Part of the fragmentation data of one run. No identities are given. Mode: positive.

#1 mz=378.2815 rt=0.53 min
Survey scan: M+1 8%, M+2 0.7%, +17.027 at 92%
m/z: 378.281 376.277 302.199 293.199 292.215 209.136 304.206 57.072 358.265 275.186 295.202 294.215 303.197
I(rel): 100 97 33 18 15 7 6 5 4 4 4 3 2

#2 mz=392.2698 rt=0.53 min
m/z: 378.283 308.207 57.071 374.257 304.201 207.115 224.146 294.206 376.266 295.200 303.202
I(rel): 100 31 20 11 9 8 5 4 3 3 3

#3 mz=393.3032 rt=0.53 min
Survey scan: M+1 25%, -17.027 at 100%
m/z: 376.271 302.199 293.199 292.215 209.136 358.263 57.071 377.267 375.125 275.186
I(rel): 100 57 40 21 13 13 7 7 5 4

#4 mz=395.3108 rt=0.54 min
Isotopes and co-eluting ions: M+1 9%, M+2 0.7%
m/z: 378.281 376.277 302.199
I(rel): 100 37 3

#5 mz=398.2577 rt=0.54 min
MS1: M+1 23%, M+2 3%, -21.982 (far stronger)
m/z: 398.259 378.281
I(rel): 100 34

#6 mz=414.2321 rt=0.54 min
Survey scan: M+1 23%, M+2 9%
m/z: 414.234 398.262 89.061 165.096
I(rel): 100 97 3 2

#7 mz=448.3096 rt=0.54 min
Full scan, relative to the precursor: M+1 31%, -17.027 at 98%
m/z: 391.261 289.191 414.231 376.269 431.276 307.197 306.190 57.070 330.187 373.249 347.225
I(rel): 100 50 19 18 18 17 14 6 3 3 3

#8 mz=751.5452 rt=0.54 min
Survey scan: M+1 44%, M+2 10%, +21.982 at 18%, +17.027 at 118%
m/z: 376.274
I(rel): 100

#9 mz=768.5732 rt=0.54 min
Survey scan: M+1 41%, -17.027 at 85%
m/z: 376.274 393.302
I(rel): 100 33

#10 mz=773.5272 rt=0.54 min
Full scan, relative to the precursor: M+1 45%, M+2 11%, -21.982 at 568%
m/z: 398.259 376.274 393.302
I(rel): 100 34 9

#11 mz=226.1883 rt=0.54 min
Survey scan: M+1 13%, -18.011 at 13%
m/z: 81.073 79.057 95.088 67.059 93.072 107.089 91.055 131.089 69.073 55.057 83.093 121.109 77.042 97.069
I(rel): 100 55 50 47 43 27 22 21 19 17 11 11 8 8

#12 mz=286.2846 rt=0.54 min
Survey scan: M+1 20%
m/z: 86.063 268.276 71.087 57.072 100.081 286.286 104.074 58.066 83.090 43.056 69.069 85.106 107.087 88.078
I(rel): 100 92 45 31 28 20 19 17 12 10 10 10 10 8

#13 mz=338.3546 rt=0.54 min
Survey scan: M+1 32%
m/z: 83.089 69.073 95.089 97.103 81.073 71.087 100.080 86.063 57.071 67.055 111.118 55.055 109.104 135.118
I(rel): 100 73 68 49 40 36 35 35 33 32 29 28 25 25

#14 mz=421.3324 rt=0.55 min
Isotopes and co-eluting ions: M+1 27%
m/z: 376.269 46.067
I(rel): 100 4

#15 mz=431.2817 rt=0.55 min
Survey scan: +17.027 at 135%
m/z: 289.187 307.202 391.259 376.275 306.193 57.071 373.246 222.135 246.134 205.128 288.303 41.040 347.225 413.345
I(rel): 100 50 48 32 30 20 7 5 4 3 3 2 2 2

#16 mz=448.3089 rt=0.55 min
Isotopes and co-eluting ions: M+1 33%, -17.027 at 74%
m/z: 391.259 289.189 431.282 307.199 376.272 306.193 57.074 373.252 246.130 330.202
I(rel): 100 60 27 21 14 13 6 4 2 2

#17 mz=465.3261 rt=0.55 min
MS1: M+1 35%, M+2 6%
m/z: 376.277 391.259 289.189 90.093 377.287 431.279 57.070 307.197
I(rel): 100 14 8 4 3 3 2 2

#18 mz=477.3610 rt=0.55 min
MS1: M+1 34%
m/z: 60.046 102.092 376.275 43.020
I(rel): 100 37 30 2

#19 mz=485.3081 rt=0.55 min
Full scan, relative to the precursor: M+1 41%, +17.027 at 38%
m/z: 133.105 91.056 60.046 105.071 171.107 376.285
I(rel): 100 8 4 2 2 2

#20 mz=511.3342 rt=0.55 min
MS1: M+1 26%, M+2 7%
m/z: 136.064 376.277 133.105
I(rel): 100 31 5

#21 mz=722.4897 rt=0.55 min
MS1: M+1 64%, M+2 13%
m/z: 376.277 136.067 347.222 307.209 722.486 347.338
I(rel): 100 13 9 4 4 3

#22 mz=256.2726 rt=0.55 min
m/z: 256.275 88.079 102.095 57.071 43.056 71.088 74.062 83.086 116.114 100.077 172.175 69.073 81.073 85.103
I(rel): 100 41 32 27 20 17 13 11 10 7 5 5 4 4

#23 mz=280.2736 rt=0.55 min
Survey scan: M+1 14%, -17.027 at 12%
m/z: 95.088 69.070 81.073 67.055 83.087 55.056 109.102 149.024 93.073 119.087 121.105 150.033 123.120 91.056
I(rel): 100 90 88 69 68 60 48 39 33 28 28 27 25 24

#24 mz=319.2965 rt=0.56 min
m/z: 69.069 83.087 81.068 95.089 100.081 107.086 109.105 121.103 135.121 43.060 57.074 67.057 85.099 97.105
I(rel): 100 100 75 75 75 75 75 75 75 50 50 50 50 50

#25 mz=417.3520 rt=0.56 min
m/z: 273.231 255.226 119.089 120.094 161.138 57.071 81.073 147.119 91.059 95.088 97.066 121.094 135.084 135.831
I(rel): 100 50 50 41 19 9 9 9 6 6 6 6 6 6

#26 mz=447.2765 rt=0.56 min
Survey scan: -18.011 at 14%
m/z: 323.199 57.072 72.082 273.227 306.198 318.201 346.199 149.028 255.217 262.124 278.178 305.188 363.217 377.270
I(rel): 100 79 36 36 36 36 36 27 27 27 27 27 27 27

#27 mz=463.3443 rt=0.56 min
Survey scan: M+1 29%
m/z: 88.077 376.272 60.045 42.035 43.019 57.072 177.098 302.192 306.190 322.197 344.246 346.186
I(rel): 100 53 32 2 2 2 2 2 2 2 2 2

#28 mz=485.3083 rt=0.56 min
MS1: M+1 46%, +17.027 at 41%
m/z: 133.105 91.056 376.275 149.100 69.035 147.083 88.079 105.078 171.110 189.117
I(rel): 100 11 8 6 3 3 2 2 2 2

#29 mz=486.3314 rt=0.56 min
m/z: 133.102 134.109 111.059 91.055 92.059 376.266 81.076 110.075 320.280 57.072 67.034 69.066 85.064 86.073
I(rel): 100 48 28 19 11 11 5 5 5 3 3 3 3 3

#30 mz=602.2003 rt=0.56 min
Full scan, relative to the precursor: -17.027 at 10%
m/z: 391.051 585.179 89.061 435.067 133.092 479.105 177.115 45.034 497.097 523.139 541.151 562.700
I(rel): 100 70 50 46 37 31 18 9 4 4 4 4

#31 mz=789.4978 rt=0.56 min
m/z: 414.226 585.183 391.048 398.242 435.082 479.115 45.043 51.991 89.063 133.089 163.796 177.119 215.169 226.130
I(rel): 100 79 59 29 29 29 15 15 15 15 15 15 15 15

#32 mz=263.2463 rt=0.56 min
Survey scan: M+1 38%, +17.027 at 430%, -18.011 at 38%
m/z: 235.093 219.108 132.050 93.075 95.087 109.104 123.121 217.084 222.833 234.084 51.994 62.091 67.054 78.968
I(rel): 100 57 43 28 28 28 28 28 28 28 14 14 14 14

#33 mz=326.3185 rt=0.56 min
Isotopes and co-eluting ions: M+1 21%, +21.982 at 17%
m/z: 62.061 44.051 69.073 83.086 309.289 81.071 308.309 95.089 97.105 55.054 71.087 109.107 57.071 79.057
I(rel): 100 30 17 11 8 8 8 7 6 5 4 4 3 3

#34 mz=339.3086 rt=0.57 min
m/z: 83.087 69.070 109.107 280.273 297.292 81.073 121.108 135.120 57.071 62.063 67.053 95.091 97.103 105.071
I(rel): 100 73 62 62 62 50 50 50 37 37 37 37 37 37

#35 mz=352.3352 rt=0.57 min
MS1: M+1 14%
m/z: 95.087 67.058 81.077 93.071 109.105 137.133 43.056 62.061 69.070 91.057 97.103 107.087 121.106 55.055
I(rel): 100 80 80 80 80 80 60 60 60 60 60 60 60 40

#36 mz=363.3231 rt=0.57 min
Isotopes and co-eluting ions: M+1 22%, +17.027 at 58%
m/z: 45.035 57.071 71.085 89.058 95.085 119.087 133.090 149.134 157.107 48.905 55.059 67.035 69.073 73.034
I(rel): 100 100 100 100 100 100 100 100 100 50 50 50 50 50

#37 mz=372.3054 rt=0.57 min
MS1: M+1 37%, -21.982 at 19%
m/z: 62.062 91.055 119.087 131.089 81.069 79.055 171.123 143.089 44.052 117.073 145.108 67.057 133.103 93.073
I(rel): 100 27 27 23 18 18 17 16 16 15 14 13 13 11

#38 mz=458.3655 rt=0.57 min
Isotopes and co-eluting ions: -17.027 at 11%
m/z: 119.089 89.062 315.187 133.089 165.098 121.068 71.086 85.103 291.239 45.035 209.123 247.216 177.115 57.072
I(rel): 100 72 56 48 47 44 41 32 30 23 17 16 12 10

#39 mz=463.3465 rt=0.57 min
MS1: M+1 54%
m/z: 88.079 376.275 60.045 315.195 148.007 291.248 71.089 89.061 133.097 247.209 441.331
I(rel): 100 37 24 7 5 4 3 3 3 3 3

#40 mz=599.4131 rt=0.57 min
m/z: 599.408 376.275 88.079 59.050 184.175 60.045 102.099 117.093 179.152 183.967 224.055 458.687 558.341 149.138
I(rel): 100 36 23 17 17 11 11 11 11 11 11 11 11 6

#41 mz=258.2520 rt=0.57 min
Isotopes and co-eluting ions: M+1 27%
m/z: 230.255 72.046 44.051 212.244 57.072 62.064 240.241 71.088 43.058 85.103 41.037 58.066 67.058 79.064
I(rel): 100 80 36 35 30 29 28 26 16 16 11 11 11 11

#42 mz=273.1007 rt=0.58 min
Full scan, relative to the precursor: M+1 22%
m/z: 273.104 255.262 100.077 101.081 86.060 230.257 71.086 213.248 43.055 57.071 70.064 118.091 121.106 245.108
I(rel): 100 67 20 15 12 6 5 5 4 4 4 4 4 4

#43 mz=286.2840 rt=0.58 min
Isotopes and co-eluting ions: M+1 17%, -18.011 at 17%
m/z: 268.271 100.078 286.284 86.061 118.092 57.069 71.087 72.081 85.103 255.262 226.261 104.074 273.097 88.078
I(rel): 100 42 24 19 8 7 4 4 3 3 3 3 2 2

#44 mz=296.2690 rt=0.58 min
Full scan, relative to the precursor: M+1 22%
m/z: 268.276 67.054 95.087 81.071 107.087 93.069 57.070 69.070 153.130 71.088 55.057 83.087 109.108 121.105
I(rel): 100 98 78 78 50 49 37 36 32 32 27 24 24 24

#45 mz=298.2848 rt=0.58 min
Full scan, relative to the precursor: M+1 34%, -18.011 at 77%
m/z: 62.062 81.072 44.051 95.088 69.070 71.088 83.086 67.054 57.071 97.103 121.105 298.284 55.056 79.056
I(rel): 100 47 35 33 18 18 17 17 12 12 12 12 9 9

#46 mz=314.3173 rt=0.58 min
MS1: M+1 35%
m/z: 296.312 62.062 44.052 100.081 144.048 57.068 69.073 71.085 88.919 105.073 206.069 58.075 83.087 86.066
I(rel): 100 28 21 21 21 14 14 14 14 14 14 7 7 7

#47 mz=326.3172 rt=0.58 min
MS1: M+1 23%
m/z: 62.062 44.050 69.073 67.057 308.304 83.089 81.074 95.089 97.103 309.292 109.102 79.056 93.069 121.103
I(rel): 100 31 11 8 8 7 7 7 6 5 4 3 3 3

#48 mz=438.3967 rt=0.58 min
m/z: 119.090 378.281
I(rel): 100 3

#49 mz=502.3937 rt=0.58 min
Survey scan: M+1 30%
m/z: 133.089 89.063 359.219 291.246 165.098 177.117 485.367 71.087 121.068 247.216 209.125 45.035 85.103 57.069
I(rel): 100 85 67 56 55 31 27 26 25 24 21 18 17 13

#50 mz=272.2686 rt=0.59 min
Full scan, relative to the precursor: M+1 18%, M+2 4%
m/z: 254.259 100.080 86.064 272.273 118.092 57.072 212.245 43.055 58.065 72.082 71.086 104.077 70.068
I(rel): 100 39 28 20 7 6 6 4 4 3 3 3 3

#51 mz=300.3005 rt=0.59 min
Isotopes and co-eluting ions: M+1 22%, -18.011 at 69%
m/z: 62.061 44.049 57.072 71.086 135.087 45.034 69.033 95.092 107.086 85.102 119.053 283.276 55.056 97.101
I(rel): 100 42 22 22 22 18 18 18 18 13 13 13 9 9

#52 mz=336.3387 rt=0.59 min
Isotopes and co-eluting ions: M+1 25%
m/z: 69.073 81.072 83.091 95.089 107.092 109.110 123.119 55.058 57.071 67.054 72.046 97.102 100.078 105.080
I(rel): 100 71 53 53 53 53 53 36 36 36 36 36 36 36

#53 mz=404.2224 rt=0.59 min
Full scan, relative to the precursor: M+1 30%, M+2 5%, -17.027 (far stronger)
m/z: 105.073 121.069 69.035 147.070 129.057 93.072 111.046 83.050 85.029 77.040
I(rel): 100 48 9 7 7 5 4 3 3 2

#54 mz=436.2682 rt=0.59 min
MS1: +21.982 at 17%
m/z: 376.277 119.090 135.085 126.025 129.060 302.195 436.270 293.192 107.084 311.252
I(rel): 100 35 15 4 3 3 3 2 2 2

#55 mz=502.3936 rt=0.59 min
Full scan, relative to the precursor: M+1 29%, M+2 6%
m/z: 89.063 133.089 291.239 359.216 165.097 177.118 71.086 376.274 209.122 85.103 485.364 247.213 45.034 121.067
I(rel): 100 94 65 64 58 38 34 31 28 28 27 24 24 21

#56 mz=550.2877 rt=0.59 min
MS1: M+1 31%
m/z: 136.066 119.089 359.224 291.236 177.115 133.092 89.063 209.128 485.376
I(rel): 100 9 5 4 4 3 2 2 2

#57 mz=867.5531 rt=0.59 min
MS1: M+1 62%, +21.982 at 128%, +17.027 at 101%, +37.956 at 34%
m/z: 385.288 867.556 311.245 695.536
I(rel): 100 21 3 3

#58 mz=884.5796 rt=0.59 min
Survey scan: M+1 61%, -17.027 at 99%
m/z: 385.288
I(rel): 100

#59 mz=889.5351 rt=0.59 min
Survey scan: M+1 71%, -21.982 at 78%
m/z: 889.541 385.291 505.252 407.270 871.518
I(rel): 100 31 31 1 1

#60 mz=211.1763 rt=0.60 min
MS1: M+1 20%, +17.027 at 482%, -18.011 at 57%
m/z: 84.082 55.058 81.072 95.091 105.070 109.107 110.064 125.123 155.131 181.140 59.051 60.056 67.058 69.072
I(rel): 100 40 40 40 40 40 40 40 40 40 20 20 20 20

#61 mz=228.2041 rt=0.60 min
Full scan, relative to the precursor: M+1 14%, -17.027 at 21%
m/z: 95.088 67.055 81.073 55.056 109.105 83.089 69.070 93.072 79.056 91.056 97.105 123.117 105.073 41.040
I(rel): 100 58 51 43 27 20 18 12 8 6 6 5 5 5

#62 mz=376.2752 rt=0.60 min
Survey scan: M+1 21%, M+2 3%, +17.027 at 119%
m/z: 376.277 302.200 293.197 292.216 209.139 57.071 358.266 275.188 218.137
I(rel): 100 9 6 4 3 2 2 1 1

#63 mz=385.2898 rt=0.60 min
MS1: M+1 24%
m/z: 79.056 67.057 93.073 91.056 81.072 105.073 119.089 131.091 376.277 95.086 117.073 107.087 145.106 133.107
I(rel): 100 94 84 78 56 49 42 39 36 36 32 31 22 22

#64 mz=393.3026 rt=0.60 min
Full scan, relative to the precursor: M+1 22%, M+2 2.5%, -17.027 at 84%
m/z: 376.274
I(rel): 100

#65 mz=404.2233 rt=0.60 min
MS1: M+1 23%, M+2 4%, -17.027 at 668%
m/z: 105.074 121.069 376.277 69.035 129.058 147.070 93.073 111.047 85.030
I(rel): 100 50 13 9 8 5 4 3 2

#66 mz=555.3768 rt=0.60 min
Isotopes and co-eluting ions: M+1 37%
m/z: 376.277 105.074 121.067 180.107 120.083 129.058 69.037 147.068 93.076 85.028 99.048 111.047
I(rel): 100 89 43 39 8 6 5 4 3 2 2 2

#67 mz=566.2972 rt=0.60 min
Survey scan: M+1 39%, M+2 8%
m/z: 180.109 120.084 105.073 121.067 376.274 267.133
I(rel): 100 20 13 6 6 2

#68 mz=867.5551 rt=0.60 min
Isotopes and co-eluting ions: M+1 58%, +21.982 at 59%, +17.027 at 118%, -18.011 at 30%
m/z: 385.291 867.560
I(rel): 100 15

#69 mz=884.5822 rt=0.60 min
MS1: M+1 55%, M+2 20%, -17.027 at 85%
m/z: 385.291
I(rel): 100

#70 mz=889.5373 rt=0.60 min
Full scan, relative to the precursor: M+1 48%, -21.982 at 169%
m/z: 889.541 385.291 505.252 407.267 389.313
I(rel): 100 47 35 1 1

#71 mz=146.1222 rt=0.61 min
m/z: 44.051 86.099 43.055 41.040 69.070
I(rel): 100 86 51 20 14

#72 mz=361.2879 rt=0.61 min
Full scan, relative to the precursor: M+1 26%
m/z: 67.055 81.071 79.057 93.070 95.089 91.056 119.087 69.072 105.073 133.105 120.084 57.034 129.058 107.087
I(rel): 100 78 73 71 55 51 51 44 42 38 37 28 25 23

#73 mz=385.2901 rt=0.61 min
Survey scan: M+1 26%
m/z: 91.057 67.057 93.073 79.056 81.072 105.073 95.088 119.090 131.089 117.074 107.087 145.106 133.105 77.040
I(rel): 100 95 86 82 56 54 38 37 31 27 25 21 19 15

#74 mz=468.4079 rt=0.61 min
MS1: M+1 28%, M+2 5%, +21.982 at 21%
m/z: 79.056 91.057 105.074 67.057 385.286 81.072 93.073 89.061 131.089 119.090 117.074 95.088 129.074 133.089
I(rel): 100 89 74 72 66 63 61 56 51 50 36 32 31 30

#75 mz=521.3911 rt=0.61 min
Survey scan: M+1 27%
m/z: 376.277 146.122 86.096
I(rel): 100 20 5

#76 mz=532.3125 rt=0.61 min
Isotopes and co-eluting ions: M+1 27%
m/z: 146.122 86.099 376.272 105.073 121.069 387.189 515.370 133.090 403.253 89.061
I(rel): 100 29 29 20 7 3 3 3 3 2

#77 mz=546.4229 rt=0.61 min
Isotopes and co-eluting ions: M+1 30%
m/z: 133.090 89.062 529.400 291.246 403.247 177.117 71.086 209.124 247.215 335.273 165.097 85.103 121.069 221.147
I(rel): 100 74 63 61 57 42 26 25 22 21 21 19 13 11

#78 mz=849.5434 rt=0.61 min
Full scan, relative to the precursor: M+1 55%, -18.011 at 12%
m/z: 385.291 849.548 133.089 529.384 311.247 291.248 403.253 387.299 293.242 831.527 247.211 89.062 335.270 367.337
I(rel): 100 31 10 10 9 8 6 5 5 4 3 3 3 3

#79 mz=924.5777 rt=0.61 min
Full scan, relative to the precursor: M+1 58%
m/z: 924.582 385.291 540.294 849.524 442.314 522.284 906.551 440.303 521.302 538.290 921.708 103.038 149.134 293.240
I(rel): 100 35 19 10 8 3 3 2 2 2 2 1 1 1

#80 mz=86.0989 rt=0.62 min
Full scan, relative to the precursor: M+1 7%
m/z: 41.041 56.050 43.053 42.041 44.054 50.044 57.060 45.952 46.917 57.955 58.066 67.094 67.939 70.069
I(rel): 100 100 67 33 33 33 33 29 29 29 29 29 29 29

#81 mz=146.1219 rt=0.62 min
m/z: 44.051 86.099 43.054 41.040 69.072
I(rel): 100 73 49 33 21

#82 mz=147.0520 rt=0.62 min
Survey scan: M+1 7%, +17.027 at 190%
m/z: 87.029 61.013 44.051 86.098 44.980 41.038 43.054 58.994 64.929 70.074 91.056 72.002 46.994 69.072
I(rel): 100 91 88 69 64 46 35 35 35 28 28 21 14 14

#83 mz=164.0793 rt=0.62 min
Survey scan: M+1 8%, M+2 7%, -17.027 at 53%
m/z: 61.012 56.051 88.041 87.027 104.055 84.047
I(rel): 100 58 6 4 4 3

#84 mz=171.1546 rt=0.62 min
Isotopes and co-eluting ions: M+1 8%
m/z: 72.045 55.055 46.066 61.013 56.050 83.087 89.074 88.042 104.056 87.030 126.022 44.981 62.930 71.049
I(rel): 100 43 42 37 30 25 19 6 6 4 4 3 3 3

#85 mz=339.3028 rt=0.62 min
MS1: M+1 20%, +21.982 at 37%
m/z: 69.072 83.087 95.088 81.072 97.103 67.057 55.055 121.105 109.105 93.070 57.034 135.121 107.090 339.299
I(rel): 100 75 57 53 42 32 31 29 26 25 24 21 19 18

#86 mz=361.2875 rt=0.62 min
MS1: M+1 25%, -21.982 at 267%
m/z: 93.073 67.055 95.089 91.057 81.069 69.072 79.056 119.087 121.105 105.075 83.087 339.299 109.101 133.103
I(rel): 100 95 85 83 80 64 60 57 52 50 40 32 32 31

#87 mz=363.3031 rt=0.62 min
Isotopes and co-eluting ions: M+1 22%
m/z: 81.072 67.055 95.086 363.303 109.102 93.073 69.072 107.087 123.123 121.106 79.056 91.057 135.120 83.085
I(rel): 100 92 85 56 56 44 38 32 31 30 24 21 18 18

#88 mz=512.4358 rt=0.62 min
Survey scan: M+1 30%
m/z: 89.061 133.089 327.213 177.120 85.102 45.034 71.086 213.231 495.406 73.064 117.093 257.252 99.119 57.070
I(rel): 100 99 31 29 19 19 10 9 9 8 8 7 7 6

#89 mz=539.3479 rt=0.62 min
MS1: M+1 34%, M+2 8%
m/z: 376.272 164.081 104.056 147.051 133.094
I(rel): 100 46 6 5 2

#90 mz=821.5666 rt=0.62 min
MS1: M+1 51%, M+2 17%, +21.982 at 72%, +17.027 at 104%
m/z: 339.304 385.291 821.560 649.548 376.274 311.247 293.235
I(rel): 100 53 17 5 4 4 2

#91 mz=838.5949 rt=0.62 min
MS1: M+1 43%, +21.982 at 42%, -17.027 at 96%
m/z: 339.302 385.291 821.568
I(rel): 100 75 2

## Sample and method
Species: Homo sapiens
Mass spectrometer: ABI Sciex 6600 TripleTOF
Sample: material: breast cancer cells; genotype: YEATS5 knockdown; strain: MCF-7; chromatography: Reversed phase; ACQUITY UPLC BEH Amide (100 x 2.1mm,1.7um)
Title: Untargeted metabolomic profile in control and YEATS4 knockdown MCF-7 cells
